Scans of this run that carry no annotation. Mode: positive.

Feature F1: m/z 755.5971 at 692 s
peaks <- data.frame(productMz = c(146.9809, 184.0718, 355.2802, 421.2258, 695.5807, 696.5772, 755.6011),
  intensity = c(7, 100, 20, 12, 18, 15, 9))

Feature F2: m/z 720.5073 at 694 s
peaks <- data.frame(productMz = c(246.1857, 421.2339, 450.2158, 451.1464, 451.2191, 452.2155, 453.2141),
  intensity = c(13, 7, 100, 4, 35, 44, 9))

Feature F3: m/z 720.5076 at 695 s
peaks <- data.frame(productMz = c(184.0717, 246.1812, 421.2316, 450.2171, 451.2209, 452.2167, 453.2074),
  intensity = c(4, 17, 8, 100, 31, 39, 8))

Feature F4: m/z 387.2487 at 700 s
peaks <- data.frame(productMz = c(193.1548, 229.1039, 269.0767, 269.1041, 269.1477, 270.1169, 270.1484, 273.0254, 273.0887, 328.0905, 385.2812),
  intensity = c(5, 6, 5, 16, 100, 5, 20, 5, 5, 5, 23))

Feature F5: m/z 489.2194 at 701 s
peaks <- data.frame(productMz = c(146.9774, 203.0351, 221.0480, 222.0541, 321.1360, 322.1447, 421.1179, 421.2293, 422.2315, 487.3612),
  intensity = c(23, 9, 11, 4, 52, 7, 5, 100, 23, 9))

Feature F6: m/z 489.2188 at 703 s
peaks <- data.frame(productMz = c(146.9774, 203.0455, 221.0507, 321.0793, 321.1368, 322.0958, 322.1488, 421.2292, 422.1681, 422.2323, 487.3627),
  intensity = c(21, 11, 25, 4, 44, 4, 8, 100, 5, 27, 8))

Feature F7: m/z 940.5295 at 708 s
peaks <- data.frame(productMz = c(146.9742, 450.2100, 621.4140, 621.4733, 622.4850, 625.5174, 745.4733, 746.4716, 747.4680, 804.5511, 805.5495, 806.5176, 808.5529, 809.5800),
  intensity = c(35, 22, 12, 57, 27, 12, 45, 21, 11, 100, 56, 13, 21, 15))

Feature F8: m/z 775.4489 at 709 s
peaks <- data.frame(productMz = c(146.9801, 321.1420, 377.2031, 378.2029, 421.2291, 422.2322, 423.2378),
  intensity = c(8, 20, 36, 6, 100, 17, 4))

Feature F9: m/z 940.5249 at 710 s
peaks <- data.frame(productMz = c(146.9799, 450.2176, 599.4985, 621.4221, 621.4778, 622.4854, 745.4730, 746.4680, 804.5412, 805.4865, 805.5464, 806.5524, 808.5725, 937.7308),
  intensity = c(43, 11, 12, 13, 59, 22, 60, 21, 100, 12, 33, 20, 17, 18))

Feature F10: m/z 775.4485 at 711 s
peaks <- data.frame(productMz = c(146.9805, 321.1417, 377.2027, 378.2083, 421.2298, 422.2326),
  intensity = c(7, 19, 39, 7, 100, 19))

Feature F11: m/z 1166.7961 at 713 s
peaks <- data.frame(productMz = c(222.0640, 224.0612, 437.1718, 438.1750, 547.2753, 549.2969, 550.3005, 551.3033, 661.4241, 662.4307, 773.5524, 774.5558, 804.5589, 945.7222),
  intensity = c(22, 13, 100, 30, 10, 66, 31, 8, 17, 12, 10, 8, 11, 12))

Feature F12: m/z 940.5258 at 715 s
peaks <- data.frame(productMz = c(146.9824, 450.2152, 510.2722, 621.4847, 622.4915, 745.4752, 746.4777, 804.5522, 805.5547, 806.5576, 808.5867, 809.5837, 937.7205, 938.7358),
  intensity = c(37, 13, 19, 57, 33, 54, 21, 100, 53, 10, 13, 10, 72, 47))

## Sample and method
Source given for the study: animalia
Instrument: maXis
Preparation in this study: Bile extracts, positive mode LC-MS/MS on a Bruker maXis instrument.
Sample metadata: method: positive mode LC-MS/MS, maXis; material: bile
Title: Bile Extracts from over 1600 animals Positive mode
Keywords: Bile Acids, Animals, Bile Salts
